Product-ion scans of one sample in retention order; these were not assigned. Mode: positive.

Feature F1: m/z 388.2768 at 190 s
<MZ>107.0822 109.0634 111.0817 123.0470 127.1137 137.0891 149.0246 153.0923 156.1381 172.0805 178.1191 179.1197 196.1251 202.1065 204.8763 205.1310 206.1328 207.1377 208.0553 223.1390 246.1553 267.0631</MZ>
<RelativeIntensity>0.03 0.02 0.03 0.03 0.03 0.03 0.03 0.02 0.03 0.03 0.24 0.05 0.07 0.04 0.03 1.00 0.13 0.02 0.02 0.03 0.02 0.02</RelativeIntensity>

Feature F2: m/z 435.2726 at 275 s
<MZ>97.0657 97.1049 98.1067 123.1179 125.1012 149.1294 174.1060 189.1093 202.0446 228.1323 245.1318 246.1351 254.1506 275.0732 283.0807 285.2055 305.1774 305.6820 307.1644 350.8912 433.2556 435.2738</MZ>
<RelativeIntensity>0.08 0.07 0.07 0.08 0.07 0.08 0.08 0.10 0.10 0.08 0.15 0.08 0.09 0.10 0.08 0.08 0.08 0.07 0.07 0.08 0.18 1.00</RelativeIntensity>

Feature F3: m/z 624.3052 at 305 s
<MZ>209.0768 227.1310 269.9346 331.9546 334.9427 335.2170 351.9597 353.9580 371.9659 373.9608 374.0189 393.9711 413.9745 415.9720 435.1995 437.2087 438.2226 477.9882 540.0035 558.0143 622.0283 624.3035</MZ>
<RelativeIntensity>0.05 0.03 0.03 0.05 0.04 0.03 0.04 0.04 0.03 0.04 0.03 0.07 0.05 0.06 0.06 0.03 0.05 0.07 0.17 0.06 1.00 0.07</RelativeIntensity>

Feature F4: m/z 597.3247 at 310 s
<MZ>123.0803 125.0974 142.9406 175.1112 177.1314 189.1145 207.1002 209.1187 211.0948 228.1340 230.2442 263.0982 311.1265 338.2382 353.1890 387.2313 409.2231 437.2141 453.7675 595.3097 595.3423 597.3188</MZ>
<RelativeIntensity>0.09 0.13 0.14 0.10 0.10 0.10 0.09 0.09 0.22 0.10 0.15 0.09 0.40 0.09 0.09 0.10 0.35 0.29 0.09 0.13 0.42 1.00</RelativeIntensity>

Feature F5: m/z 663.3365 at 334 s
<MZ>139.1089 162.1370 165.1277 171.1050 195.1048 201.1266 211.0947 212.0993 215.1484 227.1255 246.1567 250.1108 295.1683 297.2418 333.1845 355.1520 389.2801 421.2440 437.2125 475.2278 476.2371 663.3332</MZ>
<RelativeIntensity>0.11 0.10 0.10 0.11 0.10 0.10 0.12 0.10 0.15 0.19 0.10 0.13 0.11 0.14 0.11 0.13 0.10 0.12 0.29 0.29 0.13 1.00</RelativeIntensity>

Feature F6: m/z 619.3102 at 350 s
<MZ>125.0952 137.1276 189.1119 227.1295 239.1493 258.2807 269.9398 331.9583 353.9630 393.9738 413.9712 429.2446 434.0071 455.9865 475.9966 477.9888 499.3594 500.3664 540.0012 541.0050 558.0286 619.3091</MZ>
<RelativeIntensity>0.03 0.03 0.05 0.09 0.03 0.03 0.03 0.04 0.03 0.05 0.03 0.03 0.03 0.04 0.04 0.07 0.09 0.03 0.10 0.03 0.04 1.00</RelativeIntensity>

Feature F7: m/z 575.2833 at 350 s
<MZ>94.0676 97.1009 110.1059 133.0852 135.0795 142.9400 177.1144 189.1132 227.1301 227.1544 234.1101 243.2596 245.1344 258.2789 268.1547 293.1873 387.2432 397.2217 414.0867 455.3301 573.2952 575.2828</MZ>
<RelativeIntensity>0.04 0.05 0.04 0.06 0.06 0.05 0.05 0.07 0.05 0.05 0.05 0.04 0.05 0.08 0.04 0.04 0.04 0.07 0.04 0.08 0.04 1.00</RelativeIntensity>

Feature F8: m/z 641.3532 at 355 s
<MZ>111.0777 128.0609 137.1337 145.0806 161.1017 173.0984 187.1154 199.1535 220.9397 227.1343 227.1989 282.1934 293.1720 305.1912 327.2536 345.2809 435.3285 437.2465 561.3961 562.4011 563.4028 623.4355</MZ>
<RelativeIntensity>0.09 0.09 0.09 0.10 0.09 0.12 0.14 0.09 0.10 0.10 0.35 0.09 0.10 0.13 0.09 0.09 0.18 0.12 1.00 0.49 0.15 0.14</RelativeIntensity>

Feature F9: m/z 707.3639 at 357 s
<MZ>106.0401 115.0500 149.0974 159.1152 165.1252 184.0714 185.1142 197.1313 216.1558 227.1357 229.1595 373.2453 383.2161 385.2926 391.2524 425.2319 447.2077 465.2982 517.2996 605.4270 705.4562 707.3606</MZ>
<RelativeIntensity>0.07 0.06 0.06 0.07 0.08 0.15 0.06 0.08 0.06 0.13 0.08 0.08 0.06 0.07 0.06 0.06 0.07 0.11 0.06 0.07 0.08 1.00</RelativeIntensity>

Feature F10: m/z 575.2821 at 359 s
<MZ>93.0696 121.0602 131.0846 149.0236 149.0950 172.1274 177.0823 184.0718 209.1136 227.1266 239.0812 309.1450 313.2699 342.8680 351.2710 369.2004 379.2278 385.0907 385.2861 455.3372 495.3262 575.2824</MZ>
<RelativeIntensity>0.05 0.06 0.05 0.06 0.07 0.05 0.05 0.05 0.06 0.06 0.07 0.05 0.05 0.06 0.06 0.05 0.06 0.05 0.05 0.12 0.05 1.00</RelativeIntensity>

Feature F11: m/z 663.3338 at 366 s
<MZ>91.0530 99.0454 111.0664 119.0855 123.0802 126.0987 141.1266 149.0975 169.0998 184.0725 191.1044 227.1289 238.8751 240.1665 312.2518 319.2404 367.2211 391.2076 413.2540 414.2552 543.3868 663.3346</MZ>
<RelativeIntensity>0.02 0.05 0.02 0.02 0.02 0.02 0.02 0.02 0.02 0.06 0.03 0.03 0.02 0.02 0.02 0.02 0.03 0.02 0.03 0.03 0.04 1.00</RelativeIntensity>

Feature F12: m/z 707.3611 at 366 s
<MZ>125.0632 133.0184 147.0764 171.0997 219.1906 227.1297 245.1298 279.1504 294.2246 343.2151 355.2238 383.1835 418.2545 422.3175 492.4087 587.4045 605.4210 606.4360 607.4211 691.3961 705.3874 707.3602</MZ>
<RelativeIntensity>0.04 0.04 0.04 0.04 0.04 0.05 0.05 0.04 0.04 0.04 0.04 0.05 0.04 0.04 0.04 0.09 0.05 0.04 0.07 0.04 0.04 1.00</RelativeIntensity>

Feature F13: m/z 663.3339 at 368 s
<MZ>137.0612 147.1175 159.1184 184.0738 203.1401 227.1266 239.0837 263.1334 265.1028 289.2213 317.2138 371.1548 395.2275 438.2070 453.3335 503.2970 543.3911 544.3877 562.3991 563.4019 661.3945 663.3353</MZ>
<RelativeIntensity>0.02 0.01 0.01 0.02 0.01 0.03 0.02 0.01 0.02 0.02 0.01 0.01 0.02 0.01 0.02 0.01 0.05 0.03 0.02 0.04 0.02 1.00</RelativeIntensity>

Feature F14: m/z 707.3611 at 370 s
<MZ>141.1314 171.1137 175.1111 184.0720 189.1098 193.1218 293.2100 339.1725 367.2825 383.1823 397.2215 415.2341 493.2708 570.7638 587.4126 605.4241 606.4207 607.4269 608.4284 704.4261 705.4393 707.3615</MZ>
<RelativeIntensity>0.02 0.02 0.03 0.04 0.04 0.04 0.04 0.03 0.02 0.03 0.03 0.02 0.03 0.02 0.05 0.05 0.05 0.05 0.03 0.04 0.03 1.00</RelativeIntensity>

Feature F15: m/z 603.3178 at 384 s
<MZ>95.0841 103.0389 109.1064 125.0980 142.9376 143.0757 189.1137 195.0520 211.0074 215.1438 227.1269 249.1854 292.1993 309.1665 415.2374 483.3677 521.1424 533.3834 547.3235 600.3616 601.3768 603.3145</MZ>
<RelativeIntensity>0.04 0.07 0.06 0.05 0.07 0.05 0.10 0.05 0.05 0.04 0.14 0.05 0.05 0.05 0.06 0.07 0.05 0.05 0.05 0.07 0.07 1.00</RelativeIntensity>

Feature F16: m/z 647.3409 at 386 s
<MZ>89.0580 97.1009 125.0922 133.0866 137.1462 152.1109 178.1680 184.0709 192.1122 217.0378 217.1555 227.1265 246.0692 284.3263 287.0816 313.1745 337.0268 427.2098 439.2124 527.3947 567.3843 647.3412</MZ>
<RelativeIntensity>0.04 0.02 0.02 0.04 0.02 0.02 0.03 0.02 0.03 0.02 0.02 0.04 0.02 0.04 0.03 0.03 0.02 0.02 0.02 0.05 0.03 1.00</RelativeIntensity>

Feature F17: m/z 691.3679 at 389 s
<MZ>84.0910 107.0865 121.0889 123.1186 133.0842 137.0974 179.1007 181.0237 202.1039 208.1532 209.1485 227.1239 254.1314 283.2650 291.1926 349.2106 351.2081 407.3067 571.4161 589.4280 591.4333 691.3654</MZ>
<RelativeIntensity>0.04 0.04 0.04 0.04 0.04 0.04 0.04 0.04 0.04 0.04 0.04 0.05 0.04 0.05 0.04 0.04 0.04 0.04 0.08 0.05 0.05 1.00</RelativeIntensity>

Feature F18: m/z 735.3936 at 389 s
<MZ>129.0790 134.0910 145.1028 177.1122 199.1331 201.0521 221.0788 227.1367 235.1106 284.3252 293.2248 327.2354 338.1576 350.2832 392.3628 409.5041 415.2277 615.4334 635.4440 686.3788 733.4219 735.3970</MZ>
<RelativeIntensity>0.08 0.07 0.07 0.11 0.08 0.07 0.09 0.09 0.08 0.19 0.08 0.07 0.07 0.12 0.07 0.08 0.11 0.13 0.08 0.09 0.16 1.00</RelativeIntensity>

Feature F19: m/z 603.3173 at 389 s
<MZ>107.0102 109.0591 113.0996 125.0967 127.1027 151.1476 163.1110 175.1062 177.1078 189.1134 227.1275 339.2204 394.3218 415.2173 427.2189 431.0169 431.2361 471.2532 483.3523 523.3651 600.3059 603.3145</MZ>
<RelativeIntensity>0.08 0.08 0.09 0.08 0.09 0.08 0.13 0.08 0.08 0.10 0.09 0.08 0.08 0.12 0.08 0.08 0.13 0.09 0.11 0.09 0.08 1.00</RelativeIntensity>

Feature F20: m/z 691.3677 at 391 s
<MZ>89.0603 121.0867 133.0859 167.1117 170.2056 172.1192 180.1137 189.1145 213.2183 227.1230 284.3275 285.3296 305.1944 355.2050 373.2295 427.2046 428.2209 469.3095 571.4196 609.4446 671.4863 691.3666</MZ>
<RelativeIntensity>0.07 0.03 0.04 0.04 0.04 0.04 0.04 0.04 0.04 0.04 0.05 0.05 0.04 0.05 0.04 0.05 0.05 0.04 0.06 0.05 0.06 1.00</RelativeIntensity>

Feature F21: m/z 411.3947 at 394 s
<MZ>95.0835 97.0911 123.1178 124.1186 126.0921 128.1090 139.0338 143.0829 146.1362 159.1185 213.0546 228.2603 297.1527 309.2818 310.3056 322.3090 324.3259 325.3289 326.3291 342.1757 409.3699 411.3955</MZ>
<RelativeIntensity>0.04 0.04 0.04 0.03 0.03 0.05 0.03 0.03 0.03 0.04 0.03 0.03 0.04 0.03 0.09 0.03 1.00 0.34 0.06 0.03 0.08 0.27</RelativeIntensity>

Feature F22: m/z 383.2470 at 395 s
<MZ>89.0614 95.0873 102.9682 109.1020 124.1187 165.1662 193.1904 206.1470 256.0112 267.2656 283.2574 283.2788 316.7408 324.3261 325.2621 325.3289 337.2685</MZ>
<RelativeIntensity>0.02 0.02 0.01 0.02 0.01 0.01 0.01 0.01 0.01 0.01 0.01 0.01 0.01 1.00 0.01 0.19 0.01</RelativeIntensity>

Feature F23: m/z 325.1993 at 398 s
<MZ>45.0247 77.0061 107.0493 108.1381 109.0991 111.0766 178.0195 185.2052 186.2219 187.2262 215.0419 219.1143 289.0966</MZ>
<RelativeIntensity>0.09 0.08 0.06 0.08 0.08 0.08 0.07 0.06 1.00 0.18 0.08 0.08 0.08</RelativeIntensity>

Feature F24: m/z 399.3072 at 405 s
<MZ>95.0874 109.1008 121.0647 145.1027 163.1528 189.1207 239.2815 267.1217 293.1666 296.2939 297.2953 298.2657 309.2786 310.2831 310.3083 311.3042 327.0790 399.3083</MZ>
<RelativeIntensity>0.08 0.06 0.09 0.05 0.06 0.06 0.06 0.05 0.05 1.00 0.27 0.05 0.24 0.12 0.10 0.03 0.12 0.79</RelativeIntensity>

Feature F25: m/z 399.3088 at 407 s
<MZ>70.9573 79.0554 119.0921 123.1200 149.1317 165.0663 167.1092 171.0763 233.0374 249.9203 251.0446 296.2549 296.2939 297.2977 309.2818 310.2761 311.3026 327.0801 328.0815 328.1257 383.1362 399.3068</MZ>
<RelativeIntensity>0.07 0.06 0.06 0.06 0.06 0.06 0.06 0.06 0.06 0.08 0.06 0.08 1.00 0.22 0.26 0.06 0.09 0.39 0.07 0.06 0.13 0.47</RelativeIntensity>

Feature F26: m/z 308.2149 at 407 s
<MZ>121.0125 121.0999 123.0140 134.0611 137.0088 139.0280 149.0248 153.0015 153.9982 155.0185 156.0192 156.9988 157.9970 161.0992 169.0378 171.0142 172.0164 172.9951 178.0273 192.9385 221.0996 223.1169</MZ>
<RelativeIntensity>0.11 0.05 0.06 0.05 0.13 0.06 0.05 0.14 0.09 0.23 0.05 0.11 0.05 0.05 0.06 1.00 0.09 0.09 0.06 0.05 0.07 0.05</RelativeIntensity>

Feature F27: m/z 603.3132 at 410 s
<MZ>133.1057 143.1066 151.1115 153.0924 161.0358 163.1071 167.1040 171.0815 187.1132 219.1203 228.1413 250.1119 323.2380 333.1668 333.6789 362.2771 466.2883 483.3677 485.2013 569.3848 601.2915 603.3138</MZ>
<RelativeIntensity>0.08 0.07 0.07 0.08 0.07 0.08 0.08 0.07 0.07 0.07 0.07 0.09 0.07 0.06 0.07 0.07 0.09 0.13 0.08 0.09 0.07 1.00</RelativeIntensity>

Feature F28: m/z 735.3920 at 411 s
<MZ>127.1138 133.1109 174.1222 177.1113 191.1115 309.1784 350.1748 359.2209 386.3190 415.2177 419.2080 453.3344 479.3236 507.2608 522.9214 547.3233 615.4435 633.4473 635.4572 663.8865 733.4542 735.3914</MZ>
<RelativeIntensity>0.03 0.03 0.03 0.03 0.03 0.04 0.03 0.03 0.03 0.03 0.03 0.04 0.04 0.03 0.04 0.04 0.04 0.05 0.07 0.03 0.06 1.00</RelativeIntensity>

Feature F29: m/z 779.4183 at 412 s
<MZ>119.1095 134.9687 152.1060 157.1052 175.1480 177.1151 213.0574 227.1364 279.1638 313.1640 337.2414 341.2184 347.2632 433.3037 607.3179 609.1892 659.4706 661.4410 678.4797 679.4838 777.4733 779.4161</MZ>
<RelativeIntensity>0.05 0.05 0.05 0.05 0.05 0.08 0.05 0.05 0.05 0.05 0.05 0.05 0.05 0.05 0.05 0.05 0.05 0.05 0.06 0.10 0.05 1.00</RelativeIntensity>

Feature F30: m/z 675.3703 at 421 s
<MZ>89.0601 145.0997 159.1095 177.1078 184.0693 191.1050 207.1401 283.2621 284.2878 293.2178 307.1527 379.2476 381.3408 409.2097 466.3355 486.3250 491.2428 513.5235 612.3059 616.4241 673.4263 675.3722</MZ>
<RelativeIntensity>0.08 0.12 0.08 0.11 0.08 0.08 0.09 0.16 0.08 0.08 0.09 0.08 0.08 0.10 0.08 0.08 0.09 0.08 0.09 0.09 0.11 1.00</RelativeIntensity>

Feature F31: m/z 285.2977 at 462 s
<MZ>79.0554 81.0708 88.0773 89.0809 93.0709 97.0659 100.0808 102.0873 107.0916 109.1052 111.0783 116.1088 120.1572 128.1443 130.1232 132.0900 172.1710 186.1857 214.2190 228.1076 283.1509 285.2983</MZ>
<RelativeIntensity>0.19 0.23 0.27 0.21 0.24 0.21 0.32 0.29 0.20 0.19 0.36 0.42 0.22 0.20 0.18 0.24 0.16 0.21 0.16 0.16 0.27 1.00</RelativeIntensity>

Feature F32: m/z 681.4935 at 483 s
<MZ>89.0588 117.0904 125.0961 131.0690 133.0854 177.1110 283.1765 283.2638 331.1739 377.2130 421.2395 423.1991 455.3474 491.3361 495.2671 505.3449 551.3288 552.3253 607.3919 663.4521 679.3353 679.4391</MZ>
<RelativeIntensity>0.27 0.16 0.15 0.18 0.80 0.44 0.12 0.11 0.11 0.13 0.13 0.18 0.10 0.15 0.31 0.11 0.29 0.12 0.17 0.22 0.13 1.00</RelativeIntensity>

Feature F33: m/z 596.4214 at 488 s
<MZ>89.0611 117.0879 131.0722 133.0861 135.0878 168.0916 177.1110 210.1146 221.1358 239.1449 243.1419 253.1389 255.2344 259.1691 313.2751 375.1921 377.2162 397.2380 427.3091 449.3242 455.3260 501.3324</MZ>
<RelativeIntensity>0.96 0.30 0.37 1.00 0.39 0.34 0.51 0.34 0.54 0.32 0.39 0.43 0.30 0.42 0.35 0.41 0.65 0.32 0.37 0.40 0.36 0.30</RelativeIntensity>

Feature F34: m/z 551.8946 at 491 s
<MZ>89.0598 117.0888 123.0430 133.0855 155.1024 174.1297 177.1115 190.1208 199.0963 208.1345 211.0961 221.1380 236.1290 239.1507 254.1379 333.1857 421.2387 437.2368 525.2898 544.3931 549.3775 550.3807</MZ>
<RelativeIntensity>0.29 0.21 0.17 1.00 0.17 0.19 0.38 0.23 0.17 0.32 0.19 0.30 0.31 0.19 0.34 0.20 0.21 0.18 0.28 0.22 0.50 0.37</RelativeIntensity>

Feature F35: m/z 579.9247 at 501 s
<MZ>99.0831 101.0753 115.1107 117.0910 135.0798 159.0783 167.1034 173.1324 173.1537 255.2312 264.1731 277.1457 285.2321 311.2178 321.1688 334.2431 371.2447 429.2903 505.3316 545.5152 577.4074 578.4097</MZ>
<RelativeIntensity>0.26 0.27 0.67 0.63 0.35 0.33 0.38 0.37 1.00 0.34 0.29 0.26 0.31 0.37 0.40 0.34 0.60 0.31 0.26 0.26 1.00 0.34</RelativeIntensity>

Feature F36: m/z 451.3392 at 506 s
<MZ>93.0699 107.0907 119.0923 122.1102 123.0406 123.1158 125.0613 147.1178 151.0373 207.1004 239.1250 339.0851 363.2981 405.3045 436.0345 451.3373</MZ>
<RelativeIntensity>0.06 0.06 0.07 0.06 0.06 0.07 0.07 0.07 0.06 0.06 0.06 0.07 0.06 0.08 0.07 1.00</RelativeIntensity>

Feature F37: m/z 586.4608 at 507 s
<MZ>101.0495 129.0772 135.1171 140.9070 147.0623 155.1094 161.1297 167.1068 175.1103 183.1019 193.1169 215.1451 227.1288 233.1159 249.1092 293.1779 313.2392 333.1650 370.2623 377.3091 383.3198 549.4023</MZ>
<RelativeIntensity>0.31 0.33 0.51 0.31 0.29 0.43 0.32 0.31 0.35 0.32 0.30 0.44 0.46 0.40 0.35 0.38 0.40 1.00 0.31 0.31 0.30 0.35</RelativeIntensity>

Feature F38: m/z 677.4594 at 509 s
<MZ>147.0815 175.1047 177.1146 183.1189 200.1712 211.0981 219.0654 227.1296 239.0942 355.2129 361.2386 421.2192 422.2186 495.2680 505.3454 517.3911 533.3896 534.3779 551.3348 674.4655 675.4792 677.4589</MZ>
<RelativeIntensity>0.10 0.11 0.08 0.08 0.10 0.09 0.09 0.11 0.16 0.09 0.11 0.19 0.08 0.16 0.11 0.08 0.08 0.09 0.09 0.12 0.36 1.00</RelativeIntensity>

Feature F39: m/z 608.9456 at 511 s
<MZ>99.0476 115.1121 117.0889 134.1051 173.1524 175.1333 176.1090 217.1236 233.1707 255.2325 262.2529 293.1674 304.1517 311.2207 322.1659 323.1729 425.2124 428.3056 429.2816 434.2891 445.3218 606.4417</MZ>
<RelativeIntensity>0.26 0.59 0.35 0.26 1.00 0.44 0.21 0.27 0.26 0.35 0.25 0.22 0.28 0.24 0.68 0.25 0.23 0.26 0.33 0.45 0.27 0.29</RelativeIntensity>

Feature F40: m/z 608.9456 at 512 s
<MZ>88.0745 115.1107 117.0897 125.0962 131.0849 139.0738 147.1202 165.0879 173.1529 174.1578 175.1325 183.0983 231.1338 231.1923 233.1776 250.2537 255.2373 276.1539 283.2649 310.2848 563.3743 606.4450</MZ>
<RelativeIntensity>0.23 0.48 0.30 0.37 0.37 0.34 0.23 0.24 1.00 0.29 0.35 0.34 0.24 0.60 0.33 0.29 0.40 0.27 0.96 0.23 0.24 0.35</RelativeIntensity>

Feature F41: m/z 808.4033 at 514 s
<MZ>87.0458 89.0589 117.0901 119.0523 133.0853 145.0672 147.0475 149.0476 157.1222 159.1034 163.0789 167.0577 177.1136 189.0944 207.1045 251.1281 252.1311 283.1738 299.0572 415.0385 805.5771 806.5851</MZ>
<RelativeIntensity>0.22 0.21 0.19 0.33 1.00 0.35 0.71 0.18 0.21 0.20 0.69 0.31 0.43 0.42 0.78 0.37 0.23 0.20 0.21 0.21 0.39 0.44</RelativeIntensity>

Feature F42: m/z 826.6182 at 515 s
<MZ>95.0869 133.0880 135.1165 138.1044 139.1112 147.1180 159.1124 199.1745 203.1419 227.2009 228.2029 229.2090 249.2383 255.2295 257.2112 271.2295 369.2421 407.2027 533.4085 822.5930 823.5697 824.5874</MZ>
<RelativeIntensity>0.09 0.16 0.09 0.08 0.08 0.08 0.08 0.09 0.11 1.00 0.21 0.09 0.09 0.10 0.09 0.08 0.09 0.09 0.09 0.08 0.09 0.10</RelativeIntensity>

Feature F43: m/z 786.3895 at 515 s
<MZ>102.0711 115.0730 119.0529 133.0852 145.0655 147.0453 163.0792 165.0578 167.0551 168.0609 177.1128 189.0934 207.1038 227.1262 227.2019 235.1396 239.0893 251.1343 283.1737 300.0598 359.0275 783.5446</MZ>
<RelativeIntensity>0.28 0.30 0.48 0.55 0.41 0.57 0.43 0.31 0.28 0.30 0.30 0.34 0.41 0.32 1.00 0.30 0.34 0.36 0.39 0.36 0.47 0.35</RelativeIntensity>

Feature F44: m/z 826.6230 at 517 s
<MZ>89.0583 95.0865 121.1002 159.1038 161.0992 165.0897 177.1147 201.1683 227.1309 227.2007 228.2024 255.2287 277.2160 283.2619 292.2029 317.1490 317.1739 345.2038 397.2277 483.3694 503.3186 823.5498</MZ>
<RelativeIntensity>0.13 0.16 0.10 0.09 0.09 0.11 0.10 0.09 0.13 1.00 0.30 0.12 0.08 0.10 0.09 0.10 0.10 0.13 0.10 0.11 0.10 0.13</RelativeIntensity>

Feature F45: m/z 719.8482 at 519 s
<MZ>119.0525 133.0854 134.0843 177.1139 207.1084 211.0942 233.1792 251.1353 277.1382 281.1363 299.0652 317.1739 335.1838 343.2241 385.2051 433.2124 464.9675 533.3802 561.4109 573.4131 716.4815 717.4896</MZ>
<RelativeIntensity>0.22 0.19 0.13 0.12 0.16 0.16 0.20 0.13 0.16 0.12 0.13 0.15 0.13 0.12 0.12 0.17 0.14 0.12 0.28 0.13 0.13 1.00</RelativeIntensity>

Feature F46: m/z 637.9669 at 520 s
<MZ>95.0848 115.0779 115.1118 117.0906 173.1534 175.1341 209.0806 233.1759 255.2334 283.2636 311.2175 369.2620 371.2335 387.2728 396.3641 429.2840 485.3372 505.3304 635.2869 635.4352 635.4671 636.4556</MZ>
<RelativeIntensity>0.26 0.24 0.29 0.36 1.00 0.56 0.25 0.28 0.35 0.28 0.28 0.25 0.34 0.23 0.18 0.21 0.17 0.18 0.23 0.28 0.35 0.44</RelativeIntensity>

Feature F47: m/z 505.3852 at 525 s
<MZ>101.1114 111.0440 113.0614 123.0427 147.1200 149.0976 151.1570 179.1796 181.1244 211.1375 219.1022 244.1700 253.1429 293.1463 337.1658 363.1040 389.3901 399.2425 457.2798 503.2851 503.3324 505.3865</MZ>
<RelativeIntensity>0.07 0.07 0.07 0.13 0.06 0.11 0.07 0.07 0.07 0.06 0.06 0.06 0.05 0.07 0.06 0.07 0.06 0.06 0.05 0.11 0.11 1.00</RelativeIntensity>

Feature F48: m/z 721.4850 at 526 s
<MZ>87.0431 117.0923 119.0485 133.0990 135.0781 151.1112 153.0923 189.1125 211.0947 217.1413 239.1240 311.2914 407.2523 465.2482 505.3601 533.3827 677.4574 718.4988 719.3799 719.4287 719.4982 721.4843</MZ>
<RelativeIntensity>0.07 0.10 0.06 0.06 0.06 0.08 0.06 0.09 0.07 0.07 0.24 0.07 0.06 0.19 0.16 0.14 0.09 0.09 0.09 0.08 0.29 1.00</RelativeIntensity>

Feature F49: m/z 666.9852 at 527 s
<MZ>115.1120 117.0906 135.0791 153.0895 173.1535 174.1568 175.1341 203.1051 231.1952 233.1731 281.2458 283.2626 291.2181 311.2929 317.1710 369.2595 371.2399 385.2374 429.2753 485.3377 663.4703 664.4826</MZ>
<RelativeIntensity>0.43 0.39 0.15 0.12 1.00 0.13 0.19 0.15 0.36 0.13 0.17 0.17 0.15 0.17 0.13 0.19 0.21 0.13 0.17 0.17 0.18 0.24</RelativeIntensity>

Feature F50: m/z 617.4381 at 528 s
<MZ>111.0838 195.0977 197.0790 235.1287 249.1104 269.1500 293.1529 331.1522 332.1527 333.1667 334.1773 335.1814 363.2170 364.2166 409.3411 410.3456 590.0881 614.4034 614.4420 615.4300 615.5828 617.4397</MZ>
<RelativeIntensity>0.08 0.05 0.07 0.09 0.05 0.05 0.05 0.05 0.07 0.52 0.05 0.13 0.17 0.05 0.06 0.05 0.05 0.06 0.07 0.18 0.14 1.00</RelativeIntensity>

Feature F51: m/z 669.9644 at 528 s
<MZ>115.0772 115.1113 117.0644 151.1122 173.1530 203.1420 211.0920 231.1927 311.2235 315.1630 317.1713 359.2155 361.2346 369.2608 371.2375 411.3571 412.3779 414.2715 417.2253 429.2775 667.4936 669.9666</MZ>
<RelativeIntensity>0.06 0.06 0.04 0.04 0.13 0.04 0.03 0.06 0.05 0.06 0.05 0.06 0.07 0.06 0.04 0.05 0.04 0.06 0.06 0.04 0.04 1.00</RelativeIntensity>

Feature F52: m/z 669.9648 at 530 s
<MZ>115.1097 151.1140 173.1523 181.0799 193.1229 199.1674 227.1247 231.1949 295.1516 315.1575 347.2195 359.2171 361.2309 369.2606 370.2708 371.2409 391.2500 411.3576 429.2811 485.3504 621.4285 669.9655</MZ>
<RelativeIntensity>0.08 0.04 0.16 0.04 0.04 0.04 0.04 0.04 0.04 0.03 0.04 0.04 0.09 0.07 0.04 0.07 0.08 0.04 0.04 0.04 0.04 1.00</RelativeIntensity>

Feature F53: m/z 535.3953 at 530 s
<MZ>124.0919 150.1231 165.1507 197.0819 235.1380 252.2635 256.2691 262.2548 263.1648 269.2468 277.1411 280.2609 282.2779 289.1943 291.1924 298.2736 365.2436 455.3892 532.3724 533.3800 533.4535 535.3957</MZ>
<RelativeIntensity>0.09 0.06 0.08 0.07 0.07 0.07 0.07 0.12 0.10 0.07 0.11 0.14 0.46 0.07 0.07 0.10 0.08 0.07 0.09 0.14 0.10 1.00</RelativeIntensity>

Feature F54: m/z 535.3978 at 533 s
<MZ>61.9179 145.0993 177.0879 177.1117 179.0958 189.0918 194.1186 197.0743 221.1173 223.1295 235.1106 235.9633 249.1465 279.1542 281.3000 282.2802 300.3020 317.2087 477.3423 487.3710 533.4143 535.3963</MZ>
<RelativeIntensity>0.03 0.03 0.04 0.04 0.03 0.06 0.03 0.05 0.04 0.38 0.03 0.04 0.05 0.04 0.08 0.15 0.03 0.04 0.03 0.04 0.04 1.00</RelativeIntensity>

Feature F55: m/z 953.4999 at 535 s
<MZ>89.0590 115.0750 119.0517 133.0859 145.0688 147.0476 159.1017 160.1028 163.0787 167.0546 175.0968 177.1129 189.0940 191.0728 207.1043 221.0827 233.1223 251.1291 283.1740 299.0590 355.0671 356.0700</MZ>
<RelativeIntensity>0.29 0.19 0.32 1.00 0.17 0.36 0.28 0.12 0.36 0.23 0.27 0.54 0.24 0.18 0.46 0.13 0.20 0.32 0.19 0.18 0.21 0.11</RelativeIntensity>

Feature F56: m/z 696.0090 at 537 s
<MZ>115.1118 117.0913 149.0971 151.1098 173.1524 175.1337 209.1165 223.1398 231.1945 233.1730 291.2172 311.2225 369.1921 371.2413 377.2322 387.2658 429.2823 430.2812 445.3148 543.3901 692.4795 693.4882</MZ>
<RelativeIntensity>0.36 0.44 0.18 0.16 1.00 0.15 0.15 0.18 0.18 0.23 0.26 0.26 0.16 0.26 0.19 0.19 0.17 0.16 0.23 0.18 0.19 0.27</RelativeIntensity>

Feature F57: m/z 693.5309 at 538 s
<MZ>115.1110 117.0911 125.0978 159.1387 165.0884 173.1532 175.1323 185.1357 209.1179 223.1313 231.1946 233.1730 289.2392 311.2107 341.2152 347.2801 359.2265 369.2622 377.2394 427.2969 429.2731 691.4895</MZ>
<RelativeIntensity>0.57 0.56 0.16 0.13 0.18 1.00 0.19 0.17 0.13 0.13 0.26 0.24 0.16 0.15 0.14 0.17 0.15 0.18 0.20 0.14 0.16 0.40</RelativeIntensity>

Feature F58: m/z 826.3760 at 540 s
<MZ>89.0606 115.0729 119.0525 133.0875 147.0469 159.1004 161.1313 163.0806 167.0559 168.0570 191.0742 207.1047 208.1066 239.0913 241.0913 249.1531 251.1342 487.3009 569.3302 823.5393 826.3799</MZ>
<RelativeIntensity>0.16 0.12 0.16 0.18 0.16 0.11 0.07 0.09 0.09 0.06 0.06 0.19 0.06 0.08 0.06 0.08 0.11 0.06 0.08 0.07 1.00</RelativeIntensity>

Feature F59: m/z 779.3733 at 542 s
<MZ>89.0603 115.0750 119.0533 133.0862 145.0687 147.0453 163.0787 165.0604 167.0558 177.1118 207.1048 209.1161 239.0952 246.1355 251.1321 252.1345 355.0709 643.4236 775.5751 776.5466 776.5711 777.5540</MZ>
<RelativeIntensity>0.35 0.33 0.66 1.00 0.25 0.62 0.74 0.23 0.49 0.54 0.60 0.21 0.26 0.22 0.43 0.22 0.29 0.21 0.22 0.33 0.32 0.32</RelativeIntensity>

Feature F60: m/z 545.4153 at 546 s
<MZ>57.9575 101.0506 122.1430 155.1419 165.1302 175.1095 191.0729 217.1188 231.0979 233.1148 234.1181 235.1189 247.1293 251.1254 261.1455 263.1613 264.1647 265.1696 291.1920 297.1672 542.3381 545.4158</MZ>
<RelativeIntensity>0.02 0.02 0.02 0.02 0.02 0.02 0.02 0.02 0.02 1.00 0.20 0.03 0.02 0.03 0.06 0.43 0.08 0.03 0.03 0.02 0.02 0.48</RelativeIntensity>

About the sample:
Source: Homo sapiens
Mass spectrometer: maXis
Extract: methanol 100%
Time: clinic visit
Material: hand skin swab
Method: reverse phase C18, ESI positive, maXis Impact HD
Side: Right
Clinical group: transplant recipients, chronic illness
Treatment: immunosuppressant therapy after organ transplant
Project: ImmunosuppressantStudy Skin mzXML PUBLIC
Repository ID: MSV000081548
